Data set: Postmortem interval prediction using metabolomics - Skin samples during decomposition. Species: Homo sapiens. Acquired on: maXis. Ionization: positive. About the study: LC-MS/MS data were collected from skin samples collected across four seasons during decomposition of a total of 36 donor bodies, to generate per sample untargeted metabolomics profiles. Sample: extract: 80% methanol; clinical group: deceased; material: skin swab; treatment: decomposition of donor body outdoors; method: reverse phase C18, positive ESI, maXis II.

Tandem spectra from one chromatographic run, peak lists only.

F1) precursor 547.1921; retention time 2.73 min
183.0976 = 6, 195.0647 = 6, 222.2658 = 5, 233.0811 = 14, 247.1219 = 6, 247.9308 = 6, 285.0983 = 5, 307.1170 = 8, 335.1193 = 5, 337.1052 = 100, 338.0807 = 14, 338.1112 = 18, 338.2574 = 5, 339.1217 = 6

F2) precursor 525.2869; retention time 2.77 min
124.0301 = 5, 239.1256 = 6, 265.0612 = 4, 266.1162 = 6, 267.1535 = 10, 269.0863 = 5, 281.0783 = 4, 281.1020 = 6, 281.1396 = 17, 294.0974 = 5, 337.0998 = 5, 338.0946 = 7, 338.1847 = 4, 525.2809 = 100

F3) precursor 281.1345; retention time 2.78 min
123.0477 = 72, 135.0714 = 53, 181.1664 = 57, 215.0514 = 73, 223.1288 = 72, 225.1025 = 55, 238.0915 = 100, 245.2221 = 64, 247.2035 = 63, 262.2285 = 59, 264.2536 = 72, 265.1469 = 84, 279.1249 = 55, 279.1825 = 64

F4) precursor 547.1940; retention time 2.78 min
163.0262 = 13, 163.0635 = 13, 233.0751 = 16, 251.1729 = 10, 267.1496 = 10, 297.1398 = 12, 305.1339 = 11, 337.0212 = 11, 337.0679 = 31, 337.1023 = 100, 338.1054 = 21, 351.0912 = 13, 387.1066 = 10, 399.1037 = 10

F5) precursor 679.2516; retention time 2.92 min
163.0772 = 5, 244.1034 = 3, 301.1279 = 4, 326.1337 = 3, 335.1760 = 3, 337.0292 = 6, 337.1058 = 34, 337.1638 = 7, 338.0736 = 3, 338.1104 = 11, 339.1113 = 4, 365.1329 = 100, 366.0789 = 3, 366.1437 = 16

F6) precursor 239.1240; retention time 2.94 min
117.0879 = 23, 153.0763 = 13, 163.0412 = 14, 163.0737 = 100, 164.0846 = 16, 177.1192 = 9, 179.0870 = 8, 203.0984 = 8, 205.1246 = 4, 219.0722 = 14, 221.1226 = 21, 221.1546 = 24, 222.0831 = 16, 223.0927 = 22

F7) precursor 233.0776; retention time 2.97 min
161.0976 = 5, 162.0394 = 7, 163.0710 = 8, 191.0762 = 6, 195.0899 = 9, 229.0692 = 10, 233.0749 = 100

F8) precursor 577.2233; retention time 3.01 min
171.0316 = 11, 248.1061 = 11, 261.1065 = 27, 267.0238 = 13, 267.1539 = 18, 337.1039 = 96, 338.0982 = 32, 345.1228 = 13, 365.1336 = 68, 366.0966 = 14, 366.1356 = 18, 459.3203 = 13, 530.1506 = 13, 577.2159 = 100

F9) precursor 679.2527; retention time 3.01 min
337.0030 = 3, 337.0980 = 36, 338.1035 = 11, 365.1330 = 100, 366.1388 = 13, 367.1405 = 3, 367.2091 = 3

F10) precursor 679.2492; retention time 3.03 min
167.0746 = 5, 265.1053 = 9, 337.0567 = 4, 337.1011 = 51, 338.1086 = 12, 339.1090 = 5, 361.1573 = 4, 365.0176 = 5, 365.1360 = 100, 366.0182 = 4, 366.1187 = 13, 367.1389 = 11, 381.1945 = 5, 419.1739 = 4

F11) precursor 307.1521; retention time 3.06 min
97.0550 = 18, 165.0575 = 11, 207.1351 = 11, 243.0950 = 6, 249.1234 = 15, 263.0776 = 16, 263.1197 = 19, 271.1650 = 8, 283.0161 = 14, 291.1567 = 6, 291.1935 = 9, 305.1306 = 20, 307.1478 = 100

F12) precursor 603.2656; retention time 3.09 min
227.0592 = 18, 245.0690 = 17, 263.0777 = 22, 415.1620 = 100, 416.1611 = 14, 433.1706 = 5

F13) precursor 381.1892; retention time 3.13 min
89.0613 = 75, 108.0480 = 53, 177.1134 = 86, 181.0896 = 82, 184.1422 = 77, 196.0780 = 53, 202.1171 = 56, 263.0868 = 53, 277.0277 = 69, 363.1511 = 63, 363.1920 = 100, 365.1718 = 60, 370.7278 = 56, 379.0941 = 62

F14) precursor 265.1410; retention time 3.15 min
143.0844 = 11, 143.1143 = 15, 154.0653 = 16, 161.1315 = 12, 173.0553 = 20, 173.0831 = 18, 189.1208 = 11, 196.1351 = 13, 207.1513 = 13, 209.1094 = 17, 248.1373 = 15, 249.0763 = 10, 249.1097 = 31, 265.1372 = 100

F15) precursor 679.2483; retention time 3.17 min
243.1061 = 4, 272.1714 = 4, 337.1044 = 48, 337.1502 = 5, 338.0662 = 4, 338.1023 = 10, 363.1575 = 7, 365.0486 = 8, 365.1310 = 100, 365.1989 = 6, 366.1330 = 25, 367.1209 = 4, 367.1872 = 6, 438.1386 = 5

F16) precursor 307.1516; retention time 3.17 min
189.1155 = 7, 197.0269 = 10, 197.1205 = 8, 200.1058 = 8, 233.1064 = 6, 246.1968 = 8, 266.1497 = 7, 271.1865 = 6, 273.0295 = 7, 277.0818 = 6, 289.1342 = 6, 291.1309 = 21, 291.2130 = 7, 307.1497 = 100

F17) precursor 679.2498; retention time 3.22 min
200.1399 = 3, 335.1828 = 6, 337.0451 = 5, 337.1049 = 53, 337.1667 = 4, 338.1024 = 15, 365.1343 = 100, 365.1907 = 4, 366.1387 = 29, 367.2072 = 4

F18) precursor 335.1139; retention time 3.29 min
143.0745 = 34, 149.0679 = 46, 150.0681 = 32, 160.9886 = 100, 161.0921 = 31, 163.0087 = 39, 196.9995 = 36, 207.0540 = 46, 215.0276 = 76, 230.0618 = 100, 267.0540 = 84, 268.0531 = 33, 285.0634 = 69, 295.0498 = 35

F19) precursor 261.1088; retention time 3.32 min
109.0710 = 33, 179.0904 = 31, 201.1165 = 38, 209.1211 = 25, 215.0389 = 27, 215.0616 = 35, 225.1294 = 49, 227.0847 = 42, 227.1274 = 100, 228.1377 = 28, 238.0502 = 21, 245.0837 = 41, 245.1207 = 64, 257.0780 = 34

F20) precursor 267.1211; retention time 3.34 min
121.0772 = 27, 139.0782 = 27, 167.1097 = 22, 169.0913 = 41, 178.1014 = 31, 197.0143 = 22, 213.1083 = 26, 231.1314 = 27, 239.0099 = 19, 244.9692 = 28, 249.0870 = 35, 249.1222 = 27, 249.1525 = 44, 267.1240 = 100

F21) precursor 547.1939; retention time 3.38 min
233.0781 = 17, 234.0858 = 3, 337.1053 = 100, 338.0599 = 6, 338.1056 = 23, 339.1045 = 5

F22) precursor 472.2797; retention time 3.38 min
89.0361 = 16, 95.0846 = 16, 133.0871 = 100, 134.0857 = 17, 137.0940 = 17, 177.1111 = 52, 199.1254 = 14, 233.0742 = 32, 239.1451 = 17, 261.1134 = 68, 265.1431 = 15, 309.1950 = 21, 376.0912 = 14, 441.2639 = 14

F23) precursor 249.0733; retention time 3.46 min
159.0453 = 55, 167.1064 = 100, 175.1160 = 73, 208.2598 = 26, 231.2107 = 68, 241.0324 = 74

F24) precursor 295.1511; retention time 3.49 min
105.0264 = 16, 135.0859 = 32, 163.1173 = 25, 164.0236 = 27, 165.1760 = 17, 167.1455 = 16, 217.1119 = 18, 274.0764 = 22, 278.1801 = 18, 279.2353 = 27, 293.1092 = 21, 293.1699 = 20, 293.2209 = 24, 295.1493 = 100

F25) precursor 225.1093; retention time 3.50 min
99.0122 = 87, 105.0363 = 23, 121.0249 = 45, 124.1232 = 71, 127.0638 = 28, 139.1142 = 52, 151.1116 = 81, 159.0701 = 64, 167.0760 = 51, 173.1144 = 65, 179.1068 = 100, 191.1447 = 45, 211.1020 = 74, 223.0630 = 65

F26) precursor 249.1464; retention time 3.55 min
143.1055 = 35, 170.0720 = 48, 175.0887 = 47, 177.0577 = 29, 187.0955 = 100, 226.0355 = 59, 226.9378 = 55

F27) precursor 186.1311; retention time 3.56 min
86.1039 = 39, 89.0401 = 16, 91.0981 = 32, 107.0558 = 48, 145.0265 = 30, 145.0901 = 30, 161.9753 = 34, 163.1159 = 100, 167.0968 = 36, 169.0878 = 22, 169.1236 = 39, 181.1236 = 26, 181.9419 = 11, 186.1308 = 71

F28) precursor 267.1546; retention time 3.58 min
95.0706 = 20, 189.1169 = 24, 191.0302 = 16, 205.1599 = 20, 206.1217 = 24, 208.0981 = 18, 227.1378 = 36, 233.0374 = 18, 244.1019 = 16, 250.0313 = 17, 251.1534 = 15, 252.0483 = 28, 265.0967 = 27, 267.1530 = 100

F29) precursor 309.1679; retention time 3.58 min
93.0563 = 30, 93.0707 = 38, 99.0497 = 30, 100.0789 = 29, 111.0847 = 34, 149.1320 = 37, 155.0301 = 31, 187.1140 = 61, 189.1013 = 30, 207.1008 = 27, 209.1519 = 41, 291.1624 = 35, 292.1947 = 34, 307.1569 = 100

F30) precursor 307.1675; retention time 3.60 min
107.0535 = 45, 119.0808 = 22, 131.0454 = 42, 135.0819 = 24, 157.0135 = 24, 171.0760 = 20, 173.0921 = 25, 214.1398 = 22, 215.1415 = 18, 221.0388 = 19, 283.0393 = 27, 291.1940 = 30, 297.0663 = 21, 307.1682 = 100

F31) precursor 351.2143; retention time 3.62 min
153.0840 = 18, 161.0704 = 19, 165.0615 = 18, 165.0957 = 23, 173.1341 = 23, 187.1254 = 17, 207.0953 = 16, 316.1854 = 18, 327.1666 = 17, 331.1975 = 21, 333.1563 = 17, 349.1627 = 26, 349.2012 = 68, 351.2194 = 100

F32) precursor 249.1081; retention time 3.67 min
99.0372 = 7, 113.0628 = 5, 215.1174 = 6, 219.0696 = 7, 227.0592 = 7, 231.1086 = 5, 233.1294 = 5, 238.0434 = 3, 249.1066 = 100

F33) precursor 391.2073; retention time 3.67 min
149.0202 = 22, 167.0340 = 8, 204.9935 = 7, 232.1700 = 9, 233.0811 = 11, 237.1127 = 8, 271.1190 = 7, 309.1190 = 7, 336.1452 = 9, 353.1450 = 10, 357.2025 = 7, 389.1608 = 9, 389.2453 = 100, 391.2080 = 33

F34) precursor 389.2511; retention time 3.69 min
133.0741 = 13, 155.0259 = 12, 207.0800 = 13, 217.0932 = 11, 227.1025 = 19, 234.0741 = 18, 235.0731 = 10, 237.0815 = 10, 305.0797 = 12, 337.0929 = 16, 358.1321 = 12, 369.1091 = 22, 373.1820 = 13, 389.2476 = 100

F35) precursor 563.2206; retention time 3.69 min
160.0977 = 17, 189.1292 = 17, 247.1014 = 14, 249.1047 = 13, 261.1424 = 13, 334.0784 = 19, 337.1017 = 100, 337.1657 = 13, 344.0471 = 15, 353.0470 = 13, 365.0822 = 24, 365.1136 = 18, 455.7130 = 16, 492.3149 = 14

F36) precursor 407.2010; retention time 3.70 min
193.1572 = 37, 199.0577 = 25, 230.1175 = 26, 252.1304 = 25, 257.0121 = 36, 293.1459 = 26, 318.1424 = 26, 322.3801 = 27, 371.2102 = 28, 391.1792 = 28, 405.1150 = 28, 405.1871 = 31, 405.2266 = 33, 407.2009 = 100

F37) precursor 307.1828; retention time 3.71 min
125.0431 = 19, 125.0876 = 18, 149.0847 = 18, 207.1413 = 19, 213.1552 = 16, 225.0944 = 18, 260.1175 = 23, 262.2159 = 27, 290.1552 = 21, 290.2098 = 100, 291.2043 = 38, 305.0748 = 26, 305.1806 = 18, 305.2253 = 16

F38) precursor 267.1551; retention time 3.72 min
88.9681 = 18, 151.1115 = 18, 165.0952 = 18, 179.1431 = 16, 191.0642 = 38, 205.1583 = 16, 206.1196 = 13, 207.0950 = 13, 217.0791 = 18, 221.1553 = 12, 230.1580 = 18, 249.1116 = 40, 251.1825 = 15, 267.1535 = 100

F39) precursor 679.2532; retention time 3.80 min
335.1833 = 7, 337.1044 = 55, 338.1182 = 5, 365.1363 = 100, 366.1089 = 8, 366.1408 = 11

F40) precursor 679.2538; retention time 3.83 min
163.0812 = 4, 219.1380 = 4, 335.1796 = 16, 336.1815 = 3, 337.0545 = 12, 337.1038 = 49, 338.1084 = 14, 351.2052 = 6, 365.0612 = 4, 365.1347 = 100, 365.2009 = 3, 366.1312 = 11, 367.1341 = 3, 367.2122 = 4

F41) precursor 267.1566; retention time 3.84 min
107.0864 = 83, 109.0645 = 82, 119.0863 = 100, 121.0977 = 65, 131.0813 = 91, 149.0878 = 65, 163.1159 = 74, 189.1286 = 94, 190.0443 = 68, 193.1266 = 86, 249.1463 = 71, 251.0943 = 86, 251.1435 = 75, 265.0998 = 71

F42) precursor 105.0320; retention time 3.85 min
104.0565 = 13, 105.0086 = 23, 105.0339 = 100, 105.0709 = 12

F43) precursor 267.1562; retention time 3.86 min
109.0989 = 12, 125.0608 = 14, 149.0860 = 15, 165.0983 = 16, 167.0867 = 16, 173.0900 = 13, 191.1533 = 15, 220.1371 = 15, 235.0596 = 12, 248.1169 = 15, 249.1104 = 13, 251.1250 = 15, 257.0680 = 17, 267.1551 = 100

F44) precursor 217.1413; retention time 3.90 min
95.0888 = 86, 107.0885 = 64, 135.1213 = 100, 156.1135 = 95, 181.0800 = 53, 199.0686 = 55, 201.1230 = 47, 215.0153 = 42

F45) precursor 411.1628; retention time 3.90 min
91.0511 = 13, 92.0562 = 16, 139.1101 = 14, 143.1107 = 14, 153.0792 = 15, 171.0559 = 12, 197.1874 = 14, 215.1097 = 13, 229.0263 = 11, 235.1179 = 12, 375.2298 = 18, 409.1650 = 14, 409.2051 = 22, 411.1630 = 100

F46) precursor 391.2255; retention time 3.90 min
131.0788 = 50, 143.0745 = 53, 189.1098 = 64, 217.1432 = 47, 233.0724 = 49, 247.1407 = 62, 253.1389 = 48, 269.0659 = 47, 269.1328 = 73, 297.0709 = 54, 355.1920 = 54, 355.2219 = 81, 373.2263 = 99, 389.1739 = 100

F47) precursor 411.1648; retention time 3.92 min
111.0284 = 27, 178.1218 = 32, 181.1252 = 36, 197.1071 = 28, 211.1042 = 51, 239.1146 = 48, 243.1169 = 33, 257.0524 = 29, 296.0963 = 27, 391.2334 = 36, 395.1387 = 33, 409.2169 = 31, 409.2404 = 43, 411.1666 = 100

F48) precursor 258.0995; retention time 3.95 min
89.0625 = 36, 95.0855 = 28, 99.0843 = 40, 140.0659 = 26, 159.1122 = 36, 163.0679 = 100, 163.1458 = 46, 164.0766 = 70, 169.1257 = 23, 183.0917 = 25, 197.0116 = 41, 211.1265 = 26, 215.0312 = 30, 227.0711 = 31

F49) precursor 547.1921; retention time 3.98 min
207.1048 = 4, 233.0743 = 15, 234.0833 = 4, 336.9727 = 4, 337.0995 = 100, 338.0665 = 5, 338.1077 = 20, 339.1135 = 3

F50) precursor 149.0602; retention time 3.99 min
105.0342 = 32, 149.0595 = 100

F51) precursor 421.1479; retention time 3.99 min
144.1064 = 5, 207.1050 = 6, 227.1167 = 5, 230.1542 = 5, 293.1170 = 5, 357.1081 = 6, 365.2335 = 5, 367.1937 = 5, 403.2494 = 6, 405.2127 = 6, 418.1490 = 6, 419.1923 = 7, 419.2379 = 25, 421.1442 = 100

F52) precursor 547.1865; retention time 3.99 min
121.1035 = 3, 184.0916 = 3, 233.0768 = 11, 261.1038 = 5, 336.1981 = 3, 337.1006 = 100, 338.1078 = 19, 339.0909 = 3, 529.2664 = 4, 545.2762 = 5

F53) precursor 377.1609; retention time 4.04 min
105.0346 = 18, 149.0584 = 22, 160.9893 = 15, 179.0060 = 10, 197.0090 = 10, 215.0273 = 8, 237.0488 = 16, 249.0961 = 17, 258.1015 = 100, 259.1084 = 12, 260.1224 = 6, 295.0752 = 21, 313.0858 = 20, 323.2273 = 8

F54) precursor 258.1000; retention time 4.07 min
105.0219 = 40, 106.0391 = 27, 111.1207 = 29, 160.9962 = 26, 163.0728 = 51, 164.0765 = 100, 191.0674 = 27, 197.0049 = 49, 202.1735 = 26, 214.9531 = 25, 215.0174 = 60, 219.0122 = 27, 239.1528 = 34, 240.1394 = 47

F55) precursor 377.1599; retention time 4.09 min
105.0373 = 22, 149.0565 = 10, 160.9920 = 26, 179.0013 = 45, 191.0559 = 10, 197.0112 = 21, 197.0837 = 14, 215.0272 = 28, 258.1016 = 100, 277.0695 = 11, 295.0271 = 9, 295.0831 = 45, 313.0941 = 35, 359.2515 = 9

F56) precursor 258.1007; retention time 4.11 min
105.0335 = 100, 106.0360 = 35, 160.9891 = 44, 163.0728 = 95, 164.0507 = 23, 164.0780 = 95, 165.0825 = 18, 196.9733 = 40, 196.9942 = 22, 197.0162 = 56, 198.0210 = 18, 215.0175 = 62, 240.1223 = 57, 241.1390 = 24

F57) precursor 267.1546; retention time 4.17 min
95.0856 = 19, 111.0734 = 8, 135.1130 = 8, 138.0597 = 11, 147.0784 = 13, 149.1404 = 8, 167.1005 = 9, 208.1443 = 8, 209.0978 = 9, 215.0827 = 9, 249.0672 = 12, 249.1206 = 10, 249.1555 = 14, 267.1565 = 100

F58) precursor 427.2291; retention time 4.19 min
125.0944 = 19, 137.1039 = 21, 169.0958 = 20, 170.0567 = 25, 173.0885 = 19, 241.0943 = 21, 256.1522 = 19, 267.1591 = 23, 271.0857 = 19, 321.1050 = 20, 367.1958 = 20, 375.2491 = 24, 425.2304 = 40, 427.2234 = 100

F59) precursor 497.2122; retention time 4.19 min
259.0905 = 20, 260.0982 = 5, 261.1082 = 100, 262.1194 = 11, 380.1834 = 3, 497.2069 = 6

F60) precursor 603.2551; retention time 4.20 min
183.0311 = 5, 215.0892 = 5, 261.0681 = 11, 261.1104 = 35, 271.0609 = 5, 303.1545 = 7, 305.1791 = 6, 321.2068 = 6, 363.1779 = 6, 364.9446 = 8, 365.0648 = 7, 365.1356 = 100, 366.1390 = 31, 367.1377 = 10
